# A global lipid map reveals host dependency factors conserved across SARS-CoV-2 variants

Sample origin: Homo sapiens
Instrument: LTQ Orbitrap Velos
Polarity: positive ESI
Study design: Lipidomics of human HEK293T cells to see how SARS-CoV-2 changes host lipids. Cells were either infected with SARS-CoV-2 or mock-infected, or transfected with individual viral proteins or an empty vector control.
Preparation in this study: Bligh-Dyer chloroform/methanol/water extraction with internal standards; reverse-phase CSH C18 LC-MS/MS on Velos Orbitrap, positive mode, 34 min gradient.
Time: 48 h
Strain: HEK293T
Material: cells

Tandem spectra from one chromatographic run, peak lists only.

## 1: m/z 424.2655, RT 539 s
105.0236   12 | 225.0870   33 | 301.1507   100 | 329.1755   7 | 406.3445   2 | 407.3806   5

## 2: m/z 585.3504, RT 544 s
262.3212   9 | 365.2734   19 | 372.2829   38 | 418.3119   29 | 455.4635   13 | 498.4284   51 | 499.8478   20 | 503.2631   53 | 509.4257   13 | 517.2582   13 | 525.2197   10 | 526.6913   16 | 527.3560   63 | 538.4872   12 | 557.5294   10 | 566.7587   12 | 567.4687   100 | 568.5187   96

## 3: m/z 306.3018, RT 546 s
116.1050   9 | 120.9039   8 | 163.1481   9 | 164.9219   9 | 165.8927   10 | 236.2388   100 | 237.9564   8 | 263.1449   10 | 303.0711   9

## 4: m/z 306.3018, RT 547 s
114.1491   4 | 124.0606   3 | 142.1563   4 | 147.0794   6 | 156.1613   5 | 170.1646   3 | 180.0957   3 | 184.2222   8 | 203.0260   6 | 207.2072   3 | 208.2121   16 | 212.1090   5 | 234.1223   9 | 236.2744   100 | 260.3260   27 | 288.2439   7 | 289.2945   91 | 301.1860   6

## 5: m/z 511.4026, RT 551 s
269.2555   9 | 362.7925   7 | 364.3334   44 | 369.0595   8 | 405.7094   8 | 426.2681   7 | 429.4065   19 | 443.3782   7 | 449.2767   8 | 451.1619   23 | 452.5370   21 | 453.4447   31 | 467.1246   17 | 475.3132   7 | 492.5272   16 | 493.3658   47 | 494.4891   100 | 502.8436   21

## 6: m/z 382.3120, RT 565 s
100.1330   3 | 117.0523   3 | 159.1423   3 | 255.1698   3 | 260.2385   2 | 282.3098   13 | 283.2992   5 | 300.2137   100 | 315.2892   2 | 323.2734   3 | 336.2741   2 | 346.2152   3 | 350.3137   4 | 363.4467   20 | 364.3080   9 | 365.4150   5

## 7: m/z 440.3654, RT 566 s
170.0559   8 | 313.3048   7 | 320.3192   13 | 321.2630   6 | 330.3854   7 | 338.3893   7 | 351.3047   10 | 355.0580   9 | 358.0893   10 | 379.4097   8 | 382.3982   50 | 395.2904   8 | 404.3203   7 | 405.4640   8 | 421.4270   27 | 422.4372   100 | 423.3795   37 | 428.4168   7

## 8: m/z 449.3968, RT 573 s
133.1119   10 | 168.0060   10 | 239.0948   22 | 268.2624   8 | 282.2876   43 | 327.3605   13 | 337.1547   19 | 343.3214   8 | 350.3927   7 | 366.2406   7 | 367.2539   100 | 369.3723   9 | 389.3461   23 | 391.3180   13 | 403.3898   14 | 405.3109   9 | 431.3672   28 | 432.4496   10

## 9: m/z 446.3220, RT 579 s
268.2648   100 | 311.3071   12 | 446.3219   37

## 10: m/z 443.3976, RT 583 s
276.2696   20 | 382.4197   3 | 384.2213   2 | 385.3389   100 | 409.3267   4 | 425.3134   11

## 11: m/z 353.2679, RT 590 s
128.1590   1 | 128.9541   1 | 147.8205   1 | 232.1229   1 | 324.0413   1 | 347.4312   1 | 353.2675   100

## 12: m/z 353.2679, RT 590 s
112.1381   20 | 151.1142   32 | 178.1611   11 | 191.2135   11 | 199.2000   12 | 218.1343   13 | 223.2054   13 | 226.9979   11 | 270.8537   11 | 279.2405   18 | 281.2476   15 | 287.2151   26 | 291.2968   19 | 322.2422   38 | 324.3505   16 | 334.3071   47 | 335.2989   100 | 336.1935   22

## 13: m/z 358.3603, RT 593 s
88.0688   9 | 106.1365   10 | 115.0863   21 | 116.0312   4 | 130.1528   5 | 147.1388   11 | 164.1125   3 | 241.2513   4 | 269.2968   18 | 295.3380   3 | 296.3307   19 | 297.3169   68 | 298.2984   5 | 314.3918   3 | 325.3876   4 | 339.3994   100

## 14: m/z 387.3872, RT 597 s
324.3276   7 | 325.3310   23 | 326.3342   100 | 387.3854   32

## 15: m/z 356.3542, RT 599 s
83.1015   2 | 88.0608   20 | 106.0600   17 | 133.1347   3 | 172.0385   4 | 184.1158   12 | 282.2266   4 | 297.3023   2 | 308.2945   4 | 312.2701   5 | 337.2671   26 | 356.3574   100

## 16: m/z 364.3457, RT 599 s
112.0579   4 | 252.2592   3 | 253.2555   7 | 254.2834   22 | 270.2645   4 | 271.3077   20 | 272.3004   100 | 290.3095   69 | 344.3252   2 | 345.3608   19 | 346.3174   55

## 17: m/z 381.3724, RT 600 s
140.9647   61 | 160.9243   71 | 229.2578   63 | 363.3493   100

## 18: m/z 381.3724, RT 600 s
233.2755   4 | 237.0665   5 | 239.2504   3 | 241.2577   4 | 263.2194   10 | 289.2111   6 | 289.8675   3 | 298.8614   5 | 307.3408   4 | 315.2632   8 | 323.0901   4 | 339.1553   6 | 345.3455   5 | 346.4210   17 | 351.4309   3 | 362.3746   9 | 363.3329   54 | 364.3436   100

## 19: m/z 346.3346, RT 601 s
81.0307   5 | 96.1203   5 | 100.1401   3 | 111.0746   4 | 121.0992   11 | 122.0947   4 | 135.1265   9 | 136.1511   5 | 137.1827   3 | 139.1001   3 | 149.1860   5 | 150.1210   3 | 254.3101   41 | 270.3343   4 | 271.3269   30 | 272.3174   100 | 290.3098   16 | 328.3820   9

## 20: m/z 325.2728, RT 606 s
324.1773   1 | 324.2355   1 | 324.2791   1 | 324.2950   1 | 324.3275   62 | 324.9899   1 | 325.1817   1 | 325.2033   1 | 325.2167   1 | 325.2732   100 | 325.3270   18

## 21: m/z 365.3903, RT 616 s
139.1151   8 | 149.0826   8 | 151.1381   12 | 191.2016   7 | 219.1518   9 | 247.3084   7 | 255.3206   12 | 266.1487   13 | 269.1811   10 | 279.1925   8 | 290.3264   19 | 305.2834   16 | 307.1670   11 | 315.3884   7 | 329.3159   8 | 346.4293   15 | 347.3900   100 | 348.3154   13

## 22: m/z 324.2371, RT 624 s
135.0812   100 | 324.2372   21

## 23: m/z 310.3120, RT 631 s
228.2336   26 | 310.3123   100

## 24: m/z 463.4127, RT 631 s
97.8665   34 | 97.8717   29 | 100.0027   27 | 105.0701   57 | 255.9925   36 | 268.2644   100 | 291.1538   29 | 297.0433   28 | 304.9639   32 | 359.3181   28

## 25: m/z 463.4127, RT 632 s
255.0868   6 | 268.2252   100 | 279.1995   6 | 285.1971   9 | 296.2745   29 | 299.1014   5 | 331.1461   8 | 379.3488   10 | 389.3630   11 | 397.1828   6 | 403.2200   80 | 405.2946   22 | 419.3052   7 | 420.1815   8 | 427.4066   9 | 444.3087   15 | 445.3597   87 | 446.1160   54

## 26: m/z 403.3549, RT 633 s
98.9083   24 | 105.0301   11 | 209.0902   13 | 251.2003   19 | 259.2069   12 | 269.3392   14 | 271.2281   17 | 283.3163   26 | 289.2567   11 | 311.3134   10 | 318.2080   15 | 321.2971   12 | 329.2307   42 | 343.2766   72 | 359.1667   98 | 361.2292   18 | 385.3621   100 | 386.3724   29

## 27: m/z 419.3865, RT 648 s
85.0976   35 | 127.1591   55 | 195.0806   42 | 269.1193   15 | 271.2073   14 | 275.0866   62 | 283.3003   12 | 285.3541   20 | 293.2888   24 | 295.1902   14 | 317.3410   13 | 332.3643   8 | 336.9210   8 | 341.2265   9 | 351.1190   10 | 361.1463   11 | 383.3353   18 | 401.4362   100

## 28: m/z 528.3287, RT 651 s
121.0741   6 | 131.0066   100 | 197.0134   41 | 207.1388   9 | 209.0790   25 | 225.0844   54 | 251.1290   19 | 287.1591   6 | 301.1317   62 | 303.2098   5 | 329.2383   11 | 392.8603   8 | 405.1828   45 | 445.2879   5 | 509.3758   26 | 510.3582   19 | 511.4163   8 | 519.1316   34

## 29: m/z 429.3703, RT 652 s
175.1864   5 | 183.2258   4 | 247.1805   6 | 263.2806   3 | 293.1642   3 | 311.3163   100 | 312.3621   57 | 319.1223   3 | 341.0226   31 | 342.2332   3 | 344.4059   5 | 369.2928   6 | 371.1195   16 | 372.1631   4 | 397.3364   3 | 410.5051   4 | 411.2889   27 | 412.3627   20

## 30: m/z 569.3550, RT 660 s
247.1148   2 | 263.0228   2 | 283.2653   2 | 329.2921   3 | 431.4325   4 | 471.4908   3 | 473.4039   2 | 487.2245   100 | 488.4386   2 | 493.5183   5 | 507.5004   3 | 509.5038   7 | 510.3885   2 | 511.3849   12 | 523.1421   2 | 551.3868   28 | 552.4578   7

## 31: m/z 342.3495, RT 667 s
97.8849   48 | 121.0726   44 | 151.8985   51 | 211.1503   43 | 274.3402   48 | 283.2641   100 | 300.3271   57 | 324.3272   82

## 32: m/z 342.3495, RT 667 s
125.1033   14 | 157.0627   11 | 164.0974   21 | 178.1949   11 | 208.2598   12 | 216.1777   22 | 240.2263   19 | 255.2805   10 | 267.2936   14 | 268.1159   26 | 275.2625   11 | 276.3457   19 | 286.3484   60 | 296.3513   100 | 297.2874   26 | 302.1197   38 | 306.3659   20 | 325.3481   59

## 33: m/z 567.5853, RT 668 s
271.1856   4 | 284.2525   100 | 399.3313   7 | 400.4004   6 | 429.3355   25 | 433.4427   3 | 435.3149   6 | 451.2724   6 | 466.3796   4 | 469.2643   5 | 482.4377   4 | 483.2584   5 | 485.3040   9 | 507.4269   5 | 509.3154   9 | 531.3206   6 | 549.3788   28 | 550.5356   8

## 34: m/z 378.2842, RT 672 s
100.1126   90 | 135.0812   100 | 378.2857   24

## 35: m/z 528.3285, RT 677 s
121.1383   7 | 130.9924   100 | 197.0818   44 | 207.1999   10 | 208.8634   7 | 223.1908   10 | 225.0792   54 | 251.1353   52 | 301.1427   57 | 329.2485   16 | 355.2545   8 | 392.8849   8 | 405.2057   64 | 509.4345   11 | 510.5364   18 | 511.3840   11 | 518.8446   25 | 519.4969   17

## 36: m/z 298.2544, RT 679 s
297.1519   1 | 297.2443   9 | 297.2818   21 | 297.3341   1 | 298.0827   2 | 298.1619   4 | 298.2549   100 | 298.2827   10 | 298.3141   4 | 298.3481   1

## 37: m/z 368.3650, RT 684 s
92.0769   8 | 95.1011   8 | 106.1428   9 | 110.0786   8 | 128.9536   21 | 129.0680   7 | 132.1475   8 | 187.1121   23 | 194.1923   9 | 216.1629   8 | 250.7183   8 | 269.1914   100 | 309.2803   14 | 327.0796   21 | 355.7290   8

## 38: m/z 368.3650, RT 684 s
112.0694   3 | 135.1789   2 | 187.2000   4 | 206.2078   4 | 241.2675   4 | 251.3174   8 | 252.1747   2 | 253.2107   2 | 269.1966   100 | 283.0687   3 | 286.0584   2 | 309.3250   24 | 310.3555   4 | 312.3721   2 | 324.3172   26 | 326.3889   2 | 341.1584   3 | 351.3363   6

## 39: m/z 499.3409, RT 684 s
103.9518   55 | 114.9243   55 | 130.9565   66 | 166.9457   58 | 203.7845   58 | 210.9930   61 | 226.2024   60 | 358.9298   61 | 383.7818   57 | 428.3991   57 | 459.7787   58 | 470.1565   62 | 487.6773   100 | 488.5748   69

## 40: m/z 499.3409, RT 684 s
271.0352   14 | 332.3268   38 | 351.4044   18 | 357.2135   16 | 371.3329   14 | 380.3475   19 | 416.3261   13 | 417.1985   27 | 439.3109   20 | 440.4088   41 | 441.3571   40 | 453.4479   19 | 456.3258   20 | 462.9814   30 | 471.3790   22 | 480.5833   35 | 481.4226   100 | 482.4128   45

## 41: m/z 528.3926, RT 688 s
235.2979   8 | 295.1570   100 | 296.0290   5 | 330.3867   14 | 386.1404   5 | 433.3906   6 | 441.4547   39 | 443.2729   5 | 445.2742   8 | 446.3521   11 | 470.5080   8 | 492.3914   5 | 509.5397   28 | 510.4890   29 | 511.4289   24 | 518.2071   5 | 519.1126   61 | 519.9804   9

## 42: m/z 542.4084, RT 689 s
173.0177   7 | 227.2427   9 | 295.2108   100 | 374.4363   8 | 441.4658   17 | 455.5057   8 | 457.1956   16 | 460.3516   26 | 461.1938   8 | 482.4617   24 | 484.3115   12 | 500.4351   36 | 507.4989   11 | 510.3682   10 | 517.0452   15 | 523.6761   34 | 524.4578   48 | 525.4993   66

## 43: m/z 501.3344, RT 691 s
95.8847   75 | 128.9540   88 | 223.7644   78 | 247.8725   90 | 256.9416   77 | 257.8569   83 | 278.7289   81 | 380.1228   100

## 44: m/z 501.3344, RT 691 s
143.0513   29 | 228.2167   32 | 295.9547   79 | 318.9342   37 | 343.2362   55 | 358.3719   34 | 383.3425   38 | 385.3669   31 | 418.3683   37 | 419.1410   38 | 440.2754   37 | 441.3723   62 | 443.3304   96 | 444.2758   31 | 457.0286   52 | 483.5122   100 | 484.3701   68 | 486.4615   50

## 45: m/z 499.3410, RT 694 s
254.2611   14 | 311.2715   19 | 359.2649   23 | 366.8183   10 | 379.4207   20 | 397.3346   13 | 411.3835   14 | 412.4580   12 | 416.7641   12 | 417.3945   26 | 431.1646   13 | 433.2540   15 | 439.1000   20 | 441.2046   31 | 463.1454   25 | 481.4991   100 | 482.3788   40 | 490.8042   15

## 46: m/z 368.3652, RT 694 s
146.1292   11 | 152.1137   7 | 179.0834   8 | 195.0374   9 | 211.1681   7 | 237.1707   10 | 243.2748   8 | 258.2307   9 | 269.2352   6 | 279.2507   6 | 286.2842   12 | 300.2402   13 | 308.3628   11 | 324.3474   100 | 325.2889   18 | 349.3223   11 | 350.3748   52 | 354.3924   8

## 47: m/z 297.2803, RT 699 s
296.1449   1 | 296.2390   18 | 296.3008   3 | 296.3293   4 | 297.1527   1 | 297.2335   1 | 297.2491   3 | 297.2804   100 | 297.3308   2

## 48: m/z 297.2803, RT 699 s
69.0078   6 | 83.0650   6 | 95.1180   12 | 136.1433   7 | 139.1096   5 | 149.1229   8 | 171.2072   8 | 185.1370   26 | 199.2123   12 | 205.1532   6 | 213.1465   17 | 215.2418   15 | 255.3222   8 | 261.2616   15 | 279.3195   100 | 281.1421   12 | 283.2844   6 | 288.0973   6

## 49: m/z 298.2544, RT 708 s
297.1525   1 | 297.2417   3 | 297.2810   1 | 297.3331   1 | 298.0756   1 | 298.1621   2 | 298.2550   61 | 298.2762   1 | 298.3119   100 | 298.3392   2 | 298.3540   1

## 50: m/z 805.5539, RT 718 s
413.3267   58 | 414.3020   100 | 415.3094   62

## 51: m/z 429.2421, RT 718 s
165.0992   21 | 197.2472   10 | 213.2423   8 | 255.1513   13 | 285.1737   10 | 309.2655   16 | 318.9066   12 | 330.3450   26 | 341.0935   84 | 346.3159   12 | 347.0676   8 | 363.3335   13 | 369.4514   13 | 371.2256   14 | 385.3931   11 | 401.4169   8 | 411.4601   100 | 412.3996   9

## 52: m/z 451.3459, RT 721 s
241.2434   8 | 263.3157   16 | 277.2039   13 | 285.2971   12 | 295.2570   9 | 305.1437   9 | 321.6655   12 | 333.2806   15 | 368.2607   10 | 369.3055   24 | 377.4610   13 | 383.3094   30 | 392.2980   100 | 393.4147   35 | 407.3855   13 | 415.1859   18 | 433.4058   96 | 434.3111   32

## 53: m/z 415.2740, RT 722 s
90.0410   1 | 145.8806   1 | 171.0062   3 | 171.9300   1 | 172.0101   2 | 183.7876   1 | 189.0168   7 | 190.0201   5 | 191.0214   3 | 209.0784   1 | 237.0219   1 | 301.1424   12 | 302.1459   29 | 303.1485   22 | 332.3809   1 | 387.3309   1 | 392.7462   1 | 415.2737   100

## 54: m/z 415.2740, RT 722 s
170.9812   6 | 172.0753   3 | 189.0506   4 | 301.1404   45 | 302.1328   100 | 303.1343   28 | 357.2437   2 | 397.3409   6

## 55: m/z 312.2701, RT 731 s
167.9947   2 | 269.2686   1 | 283.2842   1 | 312.2705   100

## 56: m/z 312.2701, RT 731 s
114.1459   6 | 129.0239   7 | 149.1015   13 | 179.1174   6 | 180.1823   11 | 183.1507   11 | 184.1235   12 | 226.9406   7 | 228.2000   7 | 240.2946   8 | 244.2009   7 | 254.2074   14 | 268.3126   81 | 269.2933   100 | 277.3119   11 | 282.3221   26 | 295.2198   29 | 303.3707   7

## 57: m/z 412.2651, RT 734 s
170.0327   11 | 198.1588   19 | 252.2849   12 | 269.2004   20 | 270.9712   7 | 306.0941   7 | 327.2238   9 | 329.2583   16 | 330.2769   42 | 334.3230   56 | 352.2957   16 | 355.0033   7 | 377.4575   8 | 380.2541   9 | 384.1622   11 | 394.3044   100 | 395.4193   34 | 396.1445   10

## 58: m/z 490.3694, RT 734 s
269.2205   22 | 283.3220   29 | 316.3204   31 | 323.3496   64 | 343.1916   22 | 352.3146   25 | 356.3329   26 | 357.3506   100 | 390.3244   28 | 403.3445   78 | 405.3431   32 | 407.4323   38 | 417.4601   33 | 432.5239   63 | 471.5524   43 | 472.5176   81 | 473.4145   66 | 481.4980   29

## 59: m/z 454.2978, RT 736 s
127.8826   16 | 213.1770   10 | 264.2047   18 | 284.7752   13 | 323.3970   49 | 324.2713   13 | 328.1969   14 | 349.3139   100 | 350.4057   19 | 394.3265   15 | 397.0295   21 | 412.2449   19 | 418.3065   12 | 422.2682   18 | 435.4450   15 | 436.3283   76 | 437.3762   50 | 445.9372   36

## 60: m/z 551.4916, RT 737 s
475.3652   24 | 492.7899   9 | 493.4482   100

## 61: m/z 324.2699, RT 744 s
122.1022   1 | 135.0806   1 | 173.1532   1 | 179.9583   1 | 234.9034   1 | 324.2699   100

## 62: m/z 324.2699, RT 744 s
108.0802   10 | 145.0464   33 | 148.1647   27 | 150.1443   49 | 169.2058   11 | 170.1895   18 | 191.1230   26 | 197.2468   12 | 209.2590   74 | 219.2684   28 | 222.1695   19 | 262.1632   19 | 264.2924   56 | 267.3098   28 | 288.3525   28 | 306.3443   78 | 307.3748   100 | 312.0589   59

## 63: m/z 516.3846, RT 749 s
145.9980   4 | 176.9932   12 | 324.0549   3 | 455.2937   4 | 473.3022   100

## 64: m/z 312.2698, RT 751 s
269.2683   1 | 283.2836   1 | 312.2710   100

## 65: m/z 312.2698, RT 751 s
83.1017   7 | 84.1081   7 | 146.0961   7 | 159.1012   8 | 170.2054   7 | 199.1823   5 | 225.2467   7 | 226.1498   6 | 252.1801   17 | 254.1584   6 | 256.2369   7 | 268.2865   100 | 277.3404   6 | 282.3350   20 | 294.3414   53 | 295.2911   29 | 295.9946   18 | 303.1201   8

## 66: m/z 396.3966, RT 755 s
95.0292   55 | 107.1381   55 | 117.8887   52 | 120.0652   63 | 124.9548   60 | 134.0362   54 | 336.3287   100 | 350.2195   55

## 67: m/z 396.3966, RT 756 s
161.0030   8 | 234.1987   8 | 238.2477   10 | 257.1823   8 | 272.1110   7 | 273.3323   7 | 294.2044   10 | 309.3246   7 | 314.3147   19 | 326.1699   7 | 330.2849   18 | 336.3504   40 | 337.2995   8 | 351.3455   10 | 377.3726   9 | 378.2921   100 | 379.3853   64 | 383.1475   9

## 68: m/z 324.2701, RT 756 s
114.0915   1 | 128.1075   1 | 130.1714   1 | 220.8693   1 | 296.8165   1 | 315.8012   1 | 324.2701   100

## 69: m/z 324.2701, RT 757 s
109.0820   33 | 135.0257   29 | 166.0486   6 | 202.8582   9 | 209.2293   23 | 211.0990   2 | 239.0116   11 | 240.2368   4 | 241.2729   7 | 250.2209   3 | 254.2166   10 | 259.8590   3 | 267.2119   15 | 279.2164   4 | 281.2906   3 | 296.0977   10 | 306.2732   34 | 307.3427   100

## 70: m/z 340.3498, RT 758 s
256.2648   24 | 257.2682   72 | 258.2712   12 | 340.3517   100

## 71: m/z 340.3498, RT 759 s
256.2843   36 | 257.2813   100 | 258.2228   10

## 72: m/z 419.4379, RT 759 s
149.0251   1 | 419.4380   100

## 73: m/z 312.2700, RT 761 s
95.0860   1 | 269.2679   1 | 283.2823   1 | 312.2710   100

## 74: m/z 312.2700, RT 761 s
99.1086   5 | 110.0817   3 | 111.1423   3 | 125.0612   4 | 144.0811   3 | 150.1052   4 | 180.1010   3 | 183.0574   10 | 211.2656   5 | 212.2601   4 | 219.1729   2 | 230.1707   3 | 237.2979   10 | 253.2346   9 | 268.3226   63 | 269.2397   100 | 294.1615   22 | 295.3316   26
